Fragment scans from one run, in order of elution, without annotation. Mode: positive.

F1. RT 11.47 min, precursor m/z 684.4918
447.2937 100%
467.3104 100%
679.4634 88%
438.2899 86%
621.4200 80%
389.2536 79%
409.2672 76%
505.3346 75%
563.3784 73%
380.2471 62%
496.3334 60%
554.3716 51%
409.7703 49%
525.3544 45%
175.1322 45%
438.7910 42%
117.0916 42%
467.8101 41%
313.2003 40%
680.4690 39%
157.1041 35%
99.0806 34%
186.1234 33%
351.2236 33%
367.1421 33%
365.1406 32%
371.2411 32%
680.9724 30%

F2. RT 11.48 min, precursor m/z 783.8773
783.8777 100%
438.2877 13%
467.3110 11%
525.3514 9%
496.3305 9%
409.2679 9%
447.2951 8%
737.5031 8%
380.2457 7%
554.3727 7%
496.8329 7%
505.3342 7%
467.8129 7%
563.3789 6%
117.0906 6%
679.4613 6%
583.3942 6%
389.2507 6%
621.4188 6%
438.7908 5%
525.8556 5%
175.1316 5%
554.8752 5%
186.1246 5%
313.1992 4%
157.1217 4%
583.9005 3%
409.7695 3%

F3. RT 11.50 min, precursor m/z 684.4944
447.2934 100%
505.3364 88%
679.4602 87%
409.2672 87%
389.2518 86%
467.3108 83%
621.4186 80%
438.2884 79%
563.3773 73%
117.0901 63%
380.2496 62%
175.1321 56%
525.3508 55%
496.3323 55%
680.4626 50%
409.7700 43%
554.3736 40%
351.2272 38%
467.8114 38%
366.1399 36%
438.7907 35%
313.1983 34%
186.1236 34%
496.8328 31%
380.7489 30%
622.4251 30%
331.2090 29%
371.2415 29%

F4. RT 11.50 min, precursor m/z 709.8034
365.1364 100%
687.1402 59%
686.8052 59%
687.4745 39%
687.8102 24%
366.1400 19%
707.4917 14%
688.1351 7%
686.1367 6%
667.4628 4%
686.4648 4%
226.9502 4%
667.7898 4%
367.1441 3%
688.4800 2%

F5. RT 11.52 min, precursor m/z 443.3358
443.3361 100%
389.1720 5%
179.0683 5%
333.1062 5%
233.0785 4%
440.5147 3%
315.0962 3%
441.3157 3%
259.0351 2%
390.1772 2%
129.9878 2%
158.9624 2%
371.1591 2%

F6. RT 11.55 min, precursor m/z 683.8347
447.2933 100%
679.4627 87%
438.2874 86%
467.3091 84%
409.2678 83%
505.3357 83%
621.4208 82%
563.3775 81%
389.2524 75%
496.3318 72%
365.1359 62%
380.2463 58%
525.3531 55%
366.1400 53%
117.0903 48%
680.4670 47%
467.8111 40%
175.1314 39%
438.7902 37%
409.7693 36%
496.8346 35%
371.2413 34%
313.1981 34%
554.3735 32%
351.2252 30%
331.2089 29%
525.8553 29%
680.7185 28%

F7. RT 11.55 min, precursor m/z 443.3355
443.3334 100%
389.1706 7%
233.0823 5%
179.0688 4%
259.0316 3%
129.9863 3%
315.0948 3%
441.3230 3%
277.0453 2%
337.1106 2%
175.0356 2%
333.1132 2%
234.0833 2%

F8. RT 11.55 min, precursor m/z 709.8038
686.8046 100%
687.1408 100%
365.1360 87%
687.4747 61%
687.8083 42%
366.1387 20%
688.1434 16%
707.4951 11%
688.4748 5%
367.1431 4%
686.1335 3%
686.4672 3%
706.4763 3%
706.1547 3%
226.9509 3%

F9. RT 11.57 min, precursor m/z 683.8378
447.2940 100%
679.4622 97%
438.2895 82%
505.3347 81%
467.3114 80%
409.2676 76%
621.4193 73%
389.2513 69%
563.3772 62%
496.3332 57%
117.0907 48%
380.2460 46%
525.3541 45%
366.1402 44%
680.4655 44%
467.8119 40%
175.1326 38%
438.7914 37%
365.1368 32%
554.3757 30%
371.2423 30%
409.7698 30%
496.8332 27%
313.1989 27%
331.2105 27%
351.2259 27%
622.4232 25%
380.7487 24%

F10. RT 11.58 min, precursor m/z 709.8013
686.8059 100%
687.1412 99%
365.1365 80%
687.4767 70%
687.8095 38%
688.1440 18%
366.1400 16%
707.4940 12%
226.9519 3%
688.4787 3%
706.4792 3%
399.2152 2%
367.1458 2%
158.9648 2%
687.7137 2%

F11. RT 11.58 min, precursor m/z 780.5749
467.3110 100%
496.3307 96%
438.2896 91%
525.3536 90%
409.2687 77%
737.5044 71%
447.2932 69%
554.3721 68%
380.2491 64%
583.3957 60%
505.3359 56%
679.4609 56%
175.1332 54%
117.0900 52%
621.4186 52%
496.8309 51%
525.8549 50%
467.8112 49%
563.3786 49%
438.7895 48%
186.1243 48%
389.2509 45%
409.7711 40%
612.4156 36%
233.1744 36%
554.8766 35%
313.1972 31%
641.4376 30%

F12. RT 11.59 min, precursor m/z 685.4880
447.2937 100%
679.4615 91%
563.3773 88%
621.4203 88%
505.3355 85%
467.3104 82%
438.2884 79%
389.2523 72%
409.2672 65%
496.3314 65%
117.0908 57%
380.2468 56%
175.1328 43%
525.3524 42%
680.4662 39%
467.8129 38%
438.7927 38%
622.4223 35%
496.8341 34%
409.7685 33%
554.3734 32%
233.1749 31%
313.1996 28%
351.2267 25%
506.3389 24%
157.1034 24%
331.2090 23%
186.1242 23%

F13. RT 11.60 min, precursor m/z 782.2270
496.3332 100%
409.2696 97%
467.3106 94%
438.2889 94%
525.3544 81%
737.5031 77%
554.3754 76%
447.2929 73%
679.4645 73%
621.4194 72%
505.3367 70%
117.0904 64%
389.2525 64%
380.2474 63%
554.8755 60%
175.1331 58%
186.1240 56%
583.3957 54%
563.3782 54%
467.8109 53%
525.8569 50%
496.8328 46%
438.7918 45%
157.1223 42%
612.4194 40%
233.1763 36%
738.5087 36%
583.8996 34%

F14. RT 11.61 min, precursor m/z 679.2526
365.1363 100%
337.1053 53%
366.1398 23%
338.1091 11%
447.2936 9%
563.3782 8%
505.3362 8%
117.0901 7%
621.4182 7%
175.1327 6%
389.2506 5%
438.2906 4%
108.0855 3%
157.1228 3%
233.1746 3%
467.3074 3%
496.3304 3%
115.0748 3%
409.2693 3%
367.1450 2%
186.1253 2%
380.2502 2%
506.3385 2%

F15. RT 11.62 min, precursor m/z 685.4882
679.4621 100%
447.2936 85%
621.4194 85%
505.3354 82%
563.3774 71%
467.3111 71%
438.2888 70%
409.2683 63%
389.2523 61%
496.3304 56%
117.0902 50%
380.2474 48%
438.7910 40%
175.1332 39%
525.3532 38%
467.8114 37%
409.7696 30%
680.4653 30%
496.8345 29%
622.4229 27%
351.2253 26%
313.1997 26%
233.1751 26%
380.7480 26%
554.3752 26%
371.2408 25%
506.3376 25%
186.1236 25%

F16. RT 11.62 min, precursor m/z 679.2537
365.1367 100%
337.1051 48%
366.1390 25%
338.1094 12%
447.2949 9%
621.4199 7%
505.3370 7%
117.0908 7%
563.3774 7%
389.2510 6%
175.1326 6%
233.1749 4%
438.2897 4%
467.3109 4%
157.1227 4%
496.3335 3%
380.2470 3%
108.0846 3%
367.1432 3%
115.0740 3%
313.1990 2%
226.9506 2%
186.1238 2%
448.2948 2%
99.0806 2%
409.2691 2%
677.4572 2%
564.3787 2%

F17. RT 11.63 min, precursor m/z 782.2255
467.3087 100%
525.3519 97%
496.3312 92%
438.2896 89%
117.0906 79%
447.2924 75%
409.2672 73%
554.3738 69%
737.5051 69%
505.3359 67%
679.4593 58%
621.4195 56%
380.2460 54%
175.1318 51%
467.8115 51%
389.2502 51%
496.8348 50%
583.3956 50%
563.3784 49%
525.8557 45%
186.1243 44%
438.7912 41%
554.8755 40%
157.1222 36%
738.5071 36%
233.1749 35%
612.4124 35%
99.0801 34%

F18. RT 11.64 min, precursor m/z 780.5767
467.3100 100%
438.2882 83%
496.3311 75%
525.3516 68%
409.2679 66%
447.2948 59%
554.3737 57%
380.2466 54%
737.5059 51%
117.0905 49%
505.3356 48%
621.4172 48%
525.8525 46%
679.4606 45%
389.2520 45%
409.7697 43%
467.8119 43%
583.3925 37%
175.1326 36%
563.3804 35%
496.8329 33%
438.7905 32%
233.1745 31%
186.1235 31%
612.4147 30%
554.8759 29%
583.8976 29%
157.1223 25%

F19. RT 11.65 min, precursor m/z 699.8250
226.9518 100%
679.4597 38%
621.4168 34%
447.2951 28%
117.0910 26%
696.8014 25%
563.3787 25%
175.1331 25%
505.3349 25%
696.4812 22%
680.4656 20%
158.9640 20%
467.3091 18%
389.2512 17%
696.1362 16%
438.2895 15%
362.9246 14%
622.4265 12%
697.1392 12%
496.3284 12%
157.1183 10%
233.1754 9%
351.2281 9%
313.1994 9%
380.2473 9%
409.2692 9%
554.3741 9%
331.2119 8%

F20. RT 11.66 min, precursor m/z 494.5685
494.5676 100%
158.9641 25%
90.9766 18%
226.9501 18%
492.5486 6%
337.1003 4%
270.3173 3%
289.1398 2%
233.0740 2%

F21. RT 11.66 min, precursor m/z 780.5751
467.3098 100%
438.2900 96%
496.3313 88%
409.2682 78%
525.3519 76%
737.5054 70%
447.2938 57%
554.3755 56%
117.0904 55%
505.3329 52%
380.2469 52%
467.8100 51%
679.4592 51%
563.3781 50%
389.2532 49%
554.8773 48%
583.3952 46%
621.4193 45%
438.7910 45%
525.8555 44%
612.4138 41%
496.8349 41%
175.1327 38%
351.2276 32%
409.7711 30%
186.1248 29%
641.4410 29%
157.1217 28%

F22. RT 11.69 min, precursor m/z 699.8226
226.9515 100%
696.4734 40%
447.2974 32%
505.3372 31%
696.8026 30%
679.4644 29%
621.4203 23%
563.3730 22%
696.1360 22%
117.0899 20%
697.1422 14%
409.2688 14%
158.9628 14%
680.4694 13%
438.2856 13%
380.2466 13%
389.2506 13%
175.1322 13%
467.3107 12%
233.1746 11%
371.2447 11%
331.2053 11%
438.7946 10%
362.9239 10%
90.9766 9%
681.4713 9%
525.3505 9%
351.2264 9%

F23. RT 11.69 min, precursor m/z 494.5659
494.5679 100%
158.9639 29%
226.9518 22%
90.9769 15%
492.5523 7%
337.1059 3%
492.4588 3%
242.2833 2%

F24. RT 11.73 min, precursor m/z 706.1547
686.8068 100%
687.1400 99%
365.1363 89%
706.1533 75%
687.4730 64%
226.9516 44%
687.8115 29%
366.1393 18%
158.9639 17%
688.1410 11%
467.3096 8%
409.2690 7%
496.3320 6%
505.3349 6%
438.2884 6%
117.0903 6%
525.3533 6%
679.4576 5%
621.4166 5%
563.3754 5%
447.2924 5%
389.2483 5%
438.7888 4%
380.2527 4%
90.9760 4%
583.3970 4%
115.0768 3%
467.8082 3%

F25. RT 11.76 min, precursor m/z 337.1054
337.1047 100%
335.1847 15%
135.0029 3%

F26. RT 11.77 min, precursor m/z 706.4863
706.4874 100%
365.1367 48%
686.8047 47%
687.1399 45%
687.4741 24%
226.9512 20%
687.8087 13%
438.2898 9%
366.1396 9%
447.2940 8%
679.4615 8%
158.9634 8%
563.3756 8%
389.2514 7%
467.3097 7%
621.4208 7%
117.0897 7%
380.2477 7%
496.3321 7%
409.2675 6%
525.3539 6%
505.3329 6%
688.1414 4%
351.2240 4%
438.7903 4%
186.1227 4%
680.4648 4%
313.1998 4%

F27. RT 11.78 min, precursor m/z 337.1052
337.1053 100%
335.1827 11%
267.1578 1%
135.0042 1%

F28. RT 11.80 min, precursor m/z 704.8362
226.9517 100%
365.1365 93%
686.8053 54%
687.1400 47%
687.4744 34%
438.2891 27%
467.3130 26%
621.4191 25%
158.9639 25%
679.4635 24%
447.2933 24%
117.0905 23%
505.3372 22%
409.2674 22%
563.3741 21%
389.2498 20%
496.3313 20%
380.2449 16%
366.1400 16%
175.1331 15%
362.9273 14%
525.3565 14%
186.1242 13%
233.1750 12%
496.8347 12%
554.3759 11%
680.4603 10%
467.8068 10%

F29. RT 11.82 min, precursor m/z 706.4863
706.4866 100%
365.1355 23%
686.8051 13%
687.1388 13%
467.3094 10%
226.9511 10%
679.4625 9%
438.2879 8%
496.3316 8%
409.2668 8%
621.4194 7%
447.2924 7%
389.2509 7%
117.0906 7%
687.4758 7%
563.3794 6%
380.2464 6%
505.3333 6%
438.7908 6%
525.3556 5%
467.8133 5%
496.8339 5%
351.2227 5%
409.7676 4%
366.1382 4%
371.2428 4%
175.1320 4%
554.3748 4%

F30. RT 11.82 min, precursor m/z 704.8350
226.9510 100%
365.1371 97%
687.1367 40%
686.8044 39%
389.2505 38%
438.2882 37%
447.2929 36%
621.4168 33%
467.3102 33%
563.3757 31%
679.4578 31%
409.2657 30%
496.3325 26%
380.2481 26%
505.3355 24%
158.9639 23%
366.1377 23%
525.3527 22%
117.0903 21%
467.8119 20%
687.4739 18%
186.1247 17%
233.1751 17%
496.8343 17%
175.1326 17%
362.9265 16%
438.7906 15%
554.3719 15%

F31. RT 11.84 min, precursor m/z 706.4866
706.4856 100%
365.1363 14%
438.2881 9%
447.2913 8%
409.2677 7%
679.4595 7%
467.3074 7%
505.3339 6%
226.9513 6%
389.2501 6%
496.3300 6%
621.4172 6%
563.3754 6%
686.8018 6%
525.3503 5%
380.2461 5%
366.1396 4%
117.0905 4%
687.1379 4%
554.3727 4%
496.8324 4%
186.1231 4%
438.7905 3%
467.8107 3%
680.4637 3%
313.1965 3%
409.7671 3%
351.2248 3%

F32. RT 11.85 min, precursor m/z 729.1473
706.4846 100%
706.1508 80%
706.8187 62%
707.1531 27%
707.4890 17%
727.4482 8%
226.9506 8%
686.8113 7%
687.4772 6%
725.5978 5%
707.8162 4%
705.4756 4%
158.9625 4%
265.9651 4%
725.4927 4%
687.1400 3%
705.8201 3%
706.6669 3%
708.1537 3%
685.4347 2%
256.9655 2%
216.9200 2%
727.5631 2%
726.5905 2%

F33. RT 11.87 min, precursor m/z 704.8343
365.1357 100%
226.9510 95%
679.4588 68%
447.2927 64%
621.4191 63%
505.3347 61%
409.2665 60%
389.2504 56%
467.3109 56%
438.2894 54%
496.3313 50%
563.3777 50%
117.0901 43%
175.1325 40%
467.8116 36%
525.3524 34%
380.2469 31%
496.8287 29%
554.3729 28%
158.9632 26%
506.3345 26%
680.4648 24%
438.7899 23%
233.1740 23%
313.1987 23%
409.7723 23%
622.4229 22%
525.8541 22%

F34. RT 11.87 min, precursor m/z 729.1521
706.1519 100%
706.4875 99%
706.8206 65%
707.1523 34%
707.4894 16%
727.4433 6%
226.9530 5%
707.8110 4%
706.7312 4%
158.9664 3%
687.1337 3%
337.1075 3%
265.9636 3%
685.4368 3%
705.8177 3%
706.2660 3%
256.9626 2%
216.9190 2%
727.4938 2%
687.4700 2%
726.6004 2%
725.8296 2%
725.5006 2%

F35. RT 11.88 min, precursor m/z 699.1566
226.9517 100%
505.3343 59%
389.2492 47%
563.3754 44%
621.4169 41%
447.2936 39%
117.0892 36%
175.1326 34%
409.2648 34%
679.4624 34%
525.3536 28%
467.3083 28%
438.2900 27%
496.3345 25%
233.1744 24%
158.9630 23%
380.2469 20%
554.3762 20%
696.4669 20%
186.1244 19%
99.0806 19%
108.0860 18%
157.1215 18%
680.4639 16%
371.2412 15%
362.9262 13%
583.3951 13%
157.1026 12%

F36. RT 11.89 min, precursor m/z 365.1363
365.1359 100%
90.9761 29%
158.9645 17%
226.9509 9%
161.0179 5%
243.0984 5%
363.1824 3%
363.2126 2%
105.0335 2%
163.0323 2%
163.0764 2%
350.2014 1%

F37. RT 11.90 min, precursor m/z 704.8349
365.1351 100%
226.9513 91%
447.2924 87%
438.2874 86%
505.3337 80%
679.4612 76%
467.3097 76%
621.4182 75%
389.2506 70%
563.3765 69%
409.2681 65%
496.3301 59%
117.0902 54%
525.3515 52%
380.2458 45%
438.7877 38%
467.8117 35%
554.3724 34%
233.1749 32%
409.7678 32%
175.1324 32%
496.8328 32%
186.1241 28%
351.2257 27%
680.4644 27%
313.1988 26%
157.1211 25%
583.3953 25%

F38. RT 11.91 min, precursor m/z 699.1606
226.9513 100%
447.2929 56%
679.4594 51%
621.4208 51%
438.2878 48%
117.0897 46%
505.3322 46%
409.2668 41%
389.2531 40%
563.3794 39%
380.2467 37%
467.3080 36%
496.3299 35%
175.1320 34%
525.3494 32%
680.4651 28%
554.3712 22%
233.1751 22%
158.9632 20%
351.2271 20%
99.0802 18%
157.1042 18%
157.1221 17%
186.1241 17%
313.2003 17%
362.9266 17%
467.8118 15%
429.2767 15%

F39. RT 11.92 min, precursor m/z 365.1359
365.1354 100%
90.9760 38%
158.9637 24%
226.9510 10%
243.0992 8%
161.0206 5%
363.2171 4%
105.0306 2%
349.2021 2%
363.1809 2%
163.0335 2%
159.9624 1%

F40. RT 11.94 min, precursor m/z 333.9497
149.0600 100%
105.0336 31%
129.9872 22%
150.0620 14%
90.9761 9%
331.1979 7%
267.1555 6%

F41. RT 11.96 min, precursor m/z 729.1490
706.4856 100%
706.1516 93%
706.8196 74%
707.1528 37%
707.4875 15%
226.9515 5%
707.8256 4%
725.4998 4%
725.8326 3%
726.1632 3%
727.4336 3%
706.3629 2%

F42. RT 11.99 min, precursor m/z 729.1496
706.4865 100%
706.1517 92%
706.8202 67%
707.1545 38%
707.4894 13%
725.4994 9%
725.8333 6%
707.8234 5%
726.1672 5%
706.3702 3%
226.9501 3%
726.4996 2%

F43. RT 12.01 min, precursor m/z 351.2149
351.2138 100%
349.1988 24%
333.2079 7%
217.0821 3%
216.9264 2%

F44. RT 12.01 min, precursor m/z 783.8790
783.8751 100%
467.3123 10%
438.2879 8%
525.3513 7%
496.3301 7%
409.2690 6%
554.3719 5%
467.8116 5%
679.4565 5%
380.2473 4%
554.8725 4%
117.0900 4%
496.8309 4%
389.2509 4%
505.3321 4%
447.2974 4%
737.5015 4%
175.1320 4%
583.3978 4%
525.8540 4%
226.9499 4%
438.7899 3%
157.1039 3%
612.4104 3%
99.0798 3%
621.4130 3%
313.2012 3%
563.3828 3%

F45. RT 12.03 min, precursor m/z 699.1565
226.9515 100%
447.2932 83%
505.3335 75%
679.4607 75%
117.0902 72%
467.3086 65%
438.2888 63%
563.3746 59%
621.4180 59%
409.2669 48%
389.2508 47%
496.3291 45%
380.2470 44%
175.1318 39%
525.3536 36%
186.1224 29%
158.9640 28%
467.8115 28%
680.4652 27%
233.1739 25%
554.3719 24%
115.0747 23%
331.2093 23%
429.2824 22%
438.7923 22%
351.2264 21%
506.3376 20%
313.1979 20%

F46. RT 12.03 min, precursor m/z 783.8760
783.8762 100%
438.2885 9%
467.3092 7%
496.3324 7%
409.2682 7%
525.3506 6%
226.9503 5%
496.8312 5%
737.5012 5%
621.4216 5%
447.2923 4%
679.4670 4%
505.3347 4%
389.2518 4%
554.3718 4%
175.1330 4%
467.8169 3%
583.3948 3%
563.3778 3%
186.1242 3%
438.7888 3%
612.4114 3%
409.7708 3%
554.8754 3%
525.8560 3%
117.0901 3%
331.2100 3%
380.2440 2%

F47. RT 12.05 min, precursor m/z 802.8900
802.8904 100%
783.8762 25%
784.2100 22%
783.5461 21%
226.9530 16%
554.3706 12%
496.3309 11%
467.3088 10%
409.2660 9%
525.3505 9%
784.5499 8%
795.5433 8%
389.2527 7%
525.8573 7%
438.2865 6%
467.8190 6%
641.4405 6%
784.8771 6%
447.2932 6%
737.5089 6%
505.3383 6%
679.4545 6%
117.0890 6%
380.2498 6%
612.4172 6%
273.1869 5%
621.4158 5%
265.9627 5%

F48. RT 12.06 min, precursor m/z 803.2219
803.2261 100%
783.8781 20%
783.5421 14%
784.2110 13%
226.9503 11%
409.2657 8%
496.3329 8%
525.3536 7%
438.2847 7%
496.8340 7%
467.3094 6%
554.3753 6%
186.1242 6%
438.7907 5%
525.8539 5%
679.4619 5%
447.2929 5%
784.5468 5%
612.4153 4%
795.5406 4%
117.0907 4%
389.2489 4%
175.1335 4%
215.1414 4%
554.8823 4%
621.4194 3%
583.3926 3%
409.7703 3%

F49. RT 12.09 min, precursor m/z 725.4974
706.1515 100%
706.4856 97%
706.8209 72%
725.4976 31%
707.1579 28%
707.4894 15%
226.9514 5%
706.3975 4%
707.8260 3%
496.3332 3%
158.9636 2%
467.3076 2%
216.9203 2%

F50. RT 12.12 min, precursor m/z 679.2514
365.1359 100%
337.1043 48%
366.1386 23%
338.1073 10%
367.1400 3%
226.9521 3%

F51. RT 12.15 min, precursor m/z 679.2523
365.1351 100%
337.1041 49%
366.1377 22%
338.1060 11%
677.3668 8%
158.9643 6%
226.9497 4%
367.1426 3%

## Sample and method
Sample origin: Homo sapiens
Mass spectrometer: impact
Sample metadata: material: feces; clinical group: type 1 diabetes; method: C18 reverse phase, positive ESI, Bruker Maxis Impact; extract: methanol-water (1:1)
Data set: SEED Grants - - Fecal
